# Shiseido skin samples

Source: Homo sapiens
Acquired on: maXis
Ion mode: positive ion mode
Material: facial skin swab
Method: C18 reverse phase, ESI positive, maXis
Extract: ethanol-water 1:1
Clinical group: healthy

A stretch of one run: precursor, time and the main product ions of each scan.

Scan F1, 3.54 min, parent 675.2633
137.062; 24
151.039; 100
172.033; 21
213.115; 30
268.918; 25
327.160; 43
348.169; 20
365.050; 33
402.313; 32
431.798; 34
434.363; 39
441.174; 25
456.070; 26
532.173; 20
535.514; 20
550.261; 20
586.542; 26
596.677; 25
630.575; 21
645.082; 31
672.318; 31
672.863; 32

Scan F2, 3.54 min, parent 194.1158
89.061; 17
134.940; 6
135.044; 4
174.991; 12
175.973; 9
176.980; 100
182.810; 3
191.124; 8

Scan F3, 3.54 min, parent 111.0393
79.016; 42
87.005; 33
88.023; 100
88.058; 6
88.073; 9
97.027; 37
99.013; 24
100.036; 60
107.986; 8

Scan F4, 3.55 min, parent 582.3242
112.053; 31
133.085; 76
177.110; 65
209.078; 45
276.161; 46
283.113; 31
347.898; 44
358.143; 31
360.360; 32
370.888; 54
387.150; 37
426.854; 38
434.437; 36
445.049; 34
448.824; 51
459.691; 43
520.709; 42
521.516; 38
571.827; 48
579.258; 31
579.817; 92
582.332; 100

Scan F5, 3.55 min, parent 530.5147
151.986; 22
182.094; 25
207.050; 20
227.088; 21
285.110; 25
307.167; 20
343.228; 22
343.852; 30
376.031; 27
391.890; 28
398.818; 23
417.664; 28
438.381; 23
450.132; 23
476.129; 27
478.035; 20
486.106; 22
507.493; 100
513.472; 22
516.512; 30
527.243; 26
527.388; 30

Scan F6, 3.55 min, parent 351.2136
97.065; 21
140.065; 19
166.082; 18
191.101; 21
208.101; 15
238.915; 22
244.902; 21
282.907; 14
288.930; 18
295.225; 14
305.105; 20
307.137; 13
315.198; 21
317.054; 14
320.113; 21
324.219; 12
326.933; 13
331.072; 13
331.158; 18
332.943; 7
349.200; 49
351.213; 100

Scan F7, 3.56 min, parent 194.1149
110.103; 32
165.109; 24
174.984; 91
176.981; 100
194.114; 32

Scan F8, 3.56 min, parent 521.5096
95.018; 21
122.093; 22
188.996; 22
205.046; 19
227.934; 21
281.081; 30
313.119; 17
380.166; 20
394.004; 26
395.473; 28
402.905; 20
433.948; 23
455.039; 32
456.411; 21
488.992; 18
489.993; 27
498.488; 98
499.488; 20
507.504; 100
508.553; 22
517.526; 25
518.989; 18

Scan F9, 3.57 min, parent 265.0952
83.020; 4
105.071; 5
163.044; 4
167.065; 6
193.056; 6
211.016; 7
211.066; 7
214.916; 7
229.072; 11
247.012; 6
247.090; 20
254.058; 6
255.208; 1
256.206; 4
257.110; 4
265.094; 100

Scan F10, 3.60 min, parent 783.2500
109.064; 10
169.100; 9
182.064; 9
212.154; 12
235.067; 12
237.050; 10
253.089; 10
271.040; 11
293.132; 9
366.089; 13
439.664; 14
443.776; 12
445.864; 13
455.759; 18
495.797; 12
546.605; 14
607.723; 9
659.201; 14
716.702; 11
761.200; 10
779.807; 10
783.242; 100

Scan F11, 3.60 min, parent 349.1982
151.107; 6
154.066; 8
169.125; 5
193.088; 6
193.136; 3
205.130; 7
208.099; 5
227.021; 7
245.069; 4
251.990; 5
263.118; 5
269.194; 6
284.878; 5
285.221; 5
290.900; 6
294.175; 5
295.140; 4
306.884; 7
313.143; 7
331.260; 4
347.181; 6
349.198; 100

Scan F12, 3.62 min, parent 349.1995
108.090; 17
180.106; 19
181.085; 16
195.098; 18
219.103; 20
225.043; 18
243.090; 24
250.866; 17
253.090; 18
254.868; 12
258.079; 29
275.178; 23
277.132; 5
298.780; 26
302.919; 5
303.869; 26
310.121; 17
313.134; 16
331.143; 13
333.974; 23
347.184; 47
349.195; 100

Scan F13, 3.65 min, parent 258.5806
125.070; 11
131.068; 22
161.058; 35
163.037; 8
183.067; 28
192.026; 28
195.067; 19
196.167; 26
214.176; 23
216.946; 20
231.052; 26
234.951; 25
235.016; 13
236.033; 24
238.066; 20
240.942; 21
241.029; 19
247.075; 100
255.060; 20
256.022; 19
256.072; 18
256.205; 25

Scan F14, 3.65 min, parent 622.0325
143.108; 6
189.939; 7
200.115; 7
205.084; 14
210.915; 8
219.948; 9
225.080; 6
271.147; 7
334.211; 7
344.232; 6
401.060; 9
416.970; 10
455.979; 6
477.989; 12
478.277; 7
479.796; 6
507.563; 6
529.767; 8
540.047; 7
559.030; 7
600.789; 8
622.033; 100

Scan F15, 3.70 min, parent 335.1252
165.124; 30
182.156; 18
209.085; 27
240.112; 15
251.037; 20
254.118; 17
255.053; 24
259.925; 20
260.072; 38
264.873; 15
275.147; 10
288.961; 20
290.915; 27
294.914; 23
301.208; 9
318.212; 15
319.298; 6
335.130; 100

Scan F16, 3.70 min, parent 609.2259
131.049; 63
181.052; 89
189.050; 87
249.087; 72
279.136; 61
351.140; 97
351.212; 88
358.067; 65
388.112; 66
393.186; 78
416.119; 92
427.341; 100
428.115; 88
463.253; 81
490.814; 72
518.072; 69
527.280; 72
530.152; 78
545.989; 80
570.744; 86
593.187; 64
607.211; 68

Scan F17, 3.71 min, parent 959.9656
209.164; 20
241.162; 19
331.115; 24
360.352; 20
361.151; 22
365.956; 15
396.104; 19
404.986; 21
420.111; 18
445.278; 16
472.275; 19
492.750; 17
611.198; 17
648.183; 35
696.492; 17
737.070; 19
746.914; 18
788.716; 27
888.844; 21
909.914; 21
955.551; 26
959.971; 100

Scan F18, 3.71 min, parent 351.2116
101.058; 8
191.103; 5
195.103; 4
221.086; 6
241.154; 5
249.081; 7
266.953; 4
272.029; 5
273.094; 4
277.097; 4
296.027; 5
303.105; 4
309.271; 6
313.211; 6
314.872; 7
315.165; 5
326.915; 4
333.206; 18
335.233; 7
349.162; 9
349.201; 9
351.214; 100

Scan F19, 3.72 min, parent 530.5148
140.068; 41
181.005; 44
216.107; 33
255.090; 34
319.933; 29
331.151; 33
337.159; 32
347.183; 34
348.981; 37
354.145; 34
364.071; 37
387.149; 34
414.296; 33
428.842; 35
433.153; 32
435.030; 26
460.145; 31
483.155; 44
506.528; 37
507.502; 91
511.029; 55
519.511; 100

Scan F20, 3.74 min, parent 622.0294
210.063; 9
268.121; 9
296.040; 10
313.100; 10
351.966; 12
359.142; 10
393.307; 10
428.085; 11
428.863; 11
442.022; 9
447.157; 12
455.981; 11
458.729; 10
477.840; 10
498.307; 14
513.117; 10
539.998; 16
542.849; 13
558.041; 10
586.753; 10
619.376; 10
622.036; 100

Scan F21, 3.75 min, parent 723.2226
140.066; 80
178.115; 54
179.072; 56
276.154; 50
283.174; 52
313.208; 49
325.172; 52
355.077; 59
384.170; 53
391.471; 80
407.998; 100
413.003; 74
439.431; 58
518.789; 50
540.163; 78
557.311; 56
581.884; 60
584.403; 74
613.359; 71
685.123; 50
692.953; 54
706.229; 59

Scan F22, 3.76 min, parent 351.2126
97.099; 3
165.128; 4
169.039; 4
206.999; 4
247.798; 1
251.123; 6
261.256; 3
269.923; 3
271.097; 4
285.885; 5
298.858; 4
312.881; 2
317.036; 4
317.178; 3
324.239; 3
333.190; 3
335.071; 2
335.177; 2
343.154; 6
348.098; 3
349.200; 16
351.215; 100

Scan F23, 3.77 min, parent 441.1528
158.151; 57
159.007; 70
183.110; 84
239.063; 68
245.161; 59
282.848; 59
295.029; 57
311.188; 80
314.842; 77
319.074; 56
322.117; 66
336.970; 80
345.887; 65
355.102; 100
358.070; 58
375.815; 62
390.422; 88
397.172; 75
417.092; 58
424.032; 76
425.167; 73
432.145; 83

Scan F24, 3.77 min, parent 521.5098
117.092; 22
177.078; 21
198.149; 18
205.019; 19
207.071; 26
208.073; 19
221.145; 30
337.100; 19
342.882; 19
347.177; 26
360.113; 20
398.257; 24
442.486; 23
450.914; 21
464.702; 25
474.511; 26
498.492; 56
502.741; 22
507.498; 100
509.496; 28
510.014; 21
519.296; 26

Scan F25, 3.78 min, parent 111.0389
87.004; 100
88.024; 61
88.043; 31
92.942; 26
97.028; 91
99.009; 39
100.028; 21
109.037; 36

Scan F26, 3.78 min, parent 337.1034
123.039; 13
189.127; 16
245.061; 15
250.180; 8
254.878; 26
261.147; 12
276.903; 11
282.877; 9
283.077; 17
309.116; 12
310.903; 15
311.147; 19
317.894; 10
318.896; 6
319.165; 12
319.216; 14
327.003; 16
333.261; 4
335.144; 22
335.189; 34
335.218; 5
337.106; 100

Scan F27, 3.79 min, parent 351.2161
151.075; 4
157.067; 6
167.070; 6
180.074; 4
203.112; 7
245.034; 5
251.134; 4
252.922; 4
256.089; 6
287.967; 5
291.158; 8
297.062; 4
302.894; 5
305.214; 4
307.080; 5
326.914; 5
329.113; 5
330.393; 7
334.208; 4
336.103; 7
349.202; 17
351.211; 100

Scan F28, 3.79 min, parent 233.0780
124.028; 9
150.918; 7
192.136; 10
205.021; 10
207.048; 8
213.921; 1
217.107; 5
233.078; 100

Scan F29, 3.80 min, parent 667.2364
83.087; 6
137.055; 5
144.091; 5
147.081; 6
151.040; 5
355.217; 5
369.145; 6
392.390; 5
395.091; 7
417.150; 6
421.140; 7
422.134; 5
439.448; 5
441.149; 7
461.140; 5
472.273; 5
489.194; 8
522.078; 5
565.521; 6
611.547; 5
626.765; 6
667.233; 100

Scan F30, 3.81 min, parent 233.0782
117.092; 15
133.098; 13
139.073; 4
214.971; 10
219.159; 16
225.039; 13
233.079; 100

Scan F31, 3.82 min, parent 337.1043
108.053; 7
120.082; 7
167.077; 10
181.087; 5
219.194; 7
244.058; 8
245.864; 11
249.147; 7
281.045; 7
289.119; 6
291.171; 8
300.129; 9
308.050; 5
313.209; 7
318.189; 5
321.105; 8
332.221; 5
335.187; 23
335.273; 8
337.104; 100

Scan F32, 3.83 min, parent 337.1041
113.062; 7
123.118; 5
168.073; 8
181.068; 6
188.123; 7
191.002; 6
202.110; 5
203.080; 6
227.056; 6
239.039; 11
239.178; 7
273.138; 7
279.058; 7
300.888; 7
311.087; 7
314.083; 7
317.155; 5
320.897; 6
334.162; 6
335.188; 36
335.263; 5
337.104; 100

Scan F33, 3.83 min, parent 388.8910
181.077; 33
220.105; 32
221.155; 35
231.080; 42
237.156; 32
255.064; 40
260.073; 41
262.915; 45
274.894; 32
287.066; 36
291.057; 30
295.092; 41
296.877; 38
306.862; 77
307.099; 42
351.228; 44
352.120; 32
366.853; 30
370.979; 32
387.203; 86
387.276; 59
388.895; 100

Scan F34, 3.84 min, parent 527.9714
124.077; 52
127.044; 37
133.083; 57
150.966; 38
177.114; 58
195.068; 35
199.998; 35
221.146; 41
239.150; 47
275.102; 43
305.974; 35
325.096; 41
338.055; 35
365.840; 43
368.748; 36
370.819; 35
383.135; 42
451.690; 38
494.005; 37
507.299; 43
507.513; 45
526.307; 100

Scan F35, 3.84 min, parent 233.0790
101.058; 12
111.079; 14
155.144; 11
158.935; 12
168.947; 8
179.078; 8
181.033; 9
189.043; 9
202.954; 12
216.980; 7
231.120; 9
233.078; 100

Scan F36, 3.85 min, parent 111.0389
79.016; 45
88.023; 100
88.105; 14
91.968; 8
97.031; 95
98.028; 39
99.008; 29
100.033; 11

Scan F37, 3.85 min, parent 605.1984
179.002; 9
199.981; 6
210.087; 8
263.036; 7
299.202; 8
349.103; 6
372.087; 8
378.690; 9
383.120; 10
395.111; 10
408.124; 7
409.110; 10
410.131; 17
412.125; 6
460.795; 7
529.739; 7
535.796; 7
542.206; 9
544.788; 8
546.002; 10
571.476; 10
605.203; 100

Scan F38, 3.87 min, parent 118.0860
101.000; 16
118.085; 100

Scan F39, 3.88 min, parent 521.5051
143.092; 18
155.072; 13
219.999; 14
238.939; 16
250.909; 15
273.086; 15
304.079; 17
320.922; 15
340.966; 14
404.996; 22
406.187; 23
406.862; 16
433.128; 16
453.007; 14
489.157; 17
492.160; 17
498.488; 39
498.985; 21
502.807; 17
506.776; 14
507.492; 100
508.511; 17

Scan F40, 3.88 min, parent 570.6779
89.059; 15
133.086; 100
133.143; 17
146.098; 21
161.065; 27
175.091; 14
175.118; 16
177.111; 35
202.073; 15
210.118; 15
221.137; 16
239.154; 15
252.169; 15
301.018; 17
327.108; 17
351.165; 21
364.306; 21
393.129; 15
407.056; 14
446.345; 15
491.463; 23
551.301; 15

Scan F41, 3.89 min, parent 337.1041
109.030; 12
143.115; 8
171.119; 7
204.933; 5
213.038; 8
225.065; 10
251.181; 9
254.194; 8
277.178; 28
278.086; 2
298.141; 3
308.905; 8
317.127; 8
319.074; 7
319.246; 8
321.113; 7
325.076; 9
335.179; 11
335.217; 49
337.104; 100

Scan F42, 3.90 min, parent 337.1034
117.964; 5
198.192; 5
208.052; 13
221.123; 8
227.860; 4
251.171; 12
285.160; 5
295.230; 5
298.101; 8
314.874; 7
316.886; 6
320.962; 8
321.195; 2
328.058; 7
331.135; 11
335.182; 9
335.214; 40
337.104; 100

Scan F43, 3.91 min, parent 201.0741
110.996; 47
133.955; 64
152.952; 67
177.969; 100
182.130; 63
183.981; 51
184.049; 70

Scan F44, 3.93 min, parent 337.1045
109.066; 18
114.099; 25
127.074; 17
135.082; 24
207.092; 11
233.155; 16
242.902; 17
243.145; 22
263.137; 12
270.904; 5
281.221; 6
290.162; 28
290.902; 17
291.900; 18
294.124; 21
311.055; 12
317.086; 14
321.163; 31
335.184; 46
335.218; 76
335.277; 17
337.104; 100

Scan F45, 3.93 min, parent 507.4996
95.012; 39
155.075; 45
177.062; 46
201.089; 34
215.053; 34
247.934; 31
264.963; 30
267.100; 31
267.852; 34
285.890; 30
331.229; 33
333.133; 28
339.886; 44
361.016; 43
368.886; 45
442.499; 38
452.783; 34
458.132; 43
468.826; 37
489.532; 34
498.484; 85
507.497; 100

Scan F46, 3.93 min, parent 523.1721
107.074; 28
229.933; 39
247.020; 25
276.973; 26
318.137; 25
332.048; 25
343.106; 28
387.848; 34
389.865; 27
421.251; 26
423.081; 26
451.139; 33
479.797; 26
494.083; 28
498.487; 100
507.497; 89
507.592; 27
508.005; 27
508.484; 35
508.999; 32
520.348; 28
523.165; 36

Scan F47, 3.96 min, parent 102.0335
79.018; 12
84.959; 73
88.021; 100
97.032; 31
100.036; 23

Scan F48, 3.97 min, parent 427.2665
143.104; 12
155.032; 10
157.003; 6
180.080; 9
217.990; 6
279.119; 7
314.861; 7
331.100; 11
333.042; 10
338.891; 7
351.212; 6
352.218; 9
354.150; 7
360.369; 10
368.896; 8
385.181; 9
395.127; 16
396.124; 10
424.275; 9
425.130; 9
425.239; 7
427.264; 100

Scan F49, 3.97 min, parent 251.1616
123.074; 5
187.154; 16
198.135; 14
201.129; 22
216.942; 36
233.071; 12
234.953; 100
251.164; 71

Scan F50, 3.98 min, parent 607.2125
132.965; 38
163.081; 28
290.919; 22
312.811; 29
365.247; 30
367.172; 30
381.155; 25
397.879; 22
410.143; 34
411.126; 22
446.872; 23
451.165; 26
474.798; 22
484.795; 26
503.004; 29
523.675; 32
535.699; 35
536.313; 35
536.939; 28
551.677; 36
605.185; 29
607.213; 100

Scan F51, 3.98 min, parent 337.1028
139.032; 11
189.047; 8
209.137; 8
211.128; 5
222.873; 11
224.805; 6
239.935; 15
240.894; 8
245.104; 11
273.147; 7
289.921; 17
317.689; 5
319.089; 5
335.222; 23
337.102; 100

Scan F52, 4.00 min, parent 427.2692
97.099; 26
133.033; 29
137.060; 39
184.075; 37
187.007; 40
202.108; 37
231.046; 31
263.067; 30
267.846; 34
298.112; 25
315.816; 36
324.143; 31
337.110; 28
352.119; 25
352.830; 21
355.905; 34
368.841; 37
371.679; 33
384.879; 23
418.886; 26
425.254; 22
427.267; 100

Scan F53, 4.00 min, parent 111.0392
92.998; 31
98.511; 79
99.531; 100
102.032; 11

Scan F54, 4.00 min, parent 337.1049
114.092; 12
125.094; 9
172.117; 8
210.078; 8
222.111; 8
239.931; 8
272.106; 7
285.095; 9
321.193; 9
335.220; 20
335.310; 5
337.107; 100

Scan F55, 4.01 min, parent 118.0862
90.531; 12
118.086; 100

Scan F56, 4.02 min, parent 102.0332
88.023; 100
99.534; 36
99.588; 4

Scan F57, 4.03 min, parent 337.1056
101.062; 8
147.063; 7
180.112; 7
202.115; 10
204.999; 7
222.093; 8
223.103; 7
226.222; 7
239.259; 9
240.241; 6
242.158; 5
253.021; 5
256.831; 15
276.959; 5
291.025; 9
319.137; 6
319.193; 3
322.054; 8
326.978; 9
335.124; 13
335.232; 8
337.109; 100

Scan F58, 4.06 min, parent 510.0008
167.067; 29
168.076; 18
207.088; 17
228.950; 16
293.140; 19
300.110; 18
302.140; 17
338.017; 16
354.863; 24
395.921; 18
433.942; 31
453.950; 20
475.358; 17
489.989; 28
498.494; 57
498.561; 20
498.592; 21
498.974; 19
499.012; 20
507.497; 100
508.001; 47
508.498; 17

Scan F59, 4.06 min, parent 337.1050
123.077; 13
231.927; 13
264.161; 10
277.095; 14
295.227; 14
301.217; 10
302.941; 13
308.904; 12
310.914; 10
319.196; 14
330.172; 14
332.680; 6
335.225; 33
335.303; 14
337.106; 100

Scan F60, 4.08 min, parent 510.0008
133.975; 20
233.071; 15
261.107; 19
267.130; 17
273.126; 18
287.994; 16
321.924; 16
329.134; 16
335.227; 23
357.883; 20
362.922; 16
383.154; 16
404.473; 20
415.094; 18
423.214; 22
451.993; 16
454.939; 30
498.496; 57
499.483; 17
507.494; 100
508.268; 22
508.314; 17
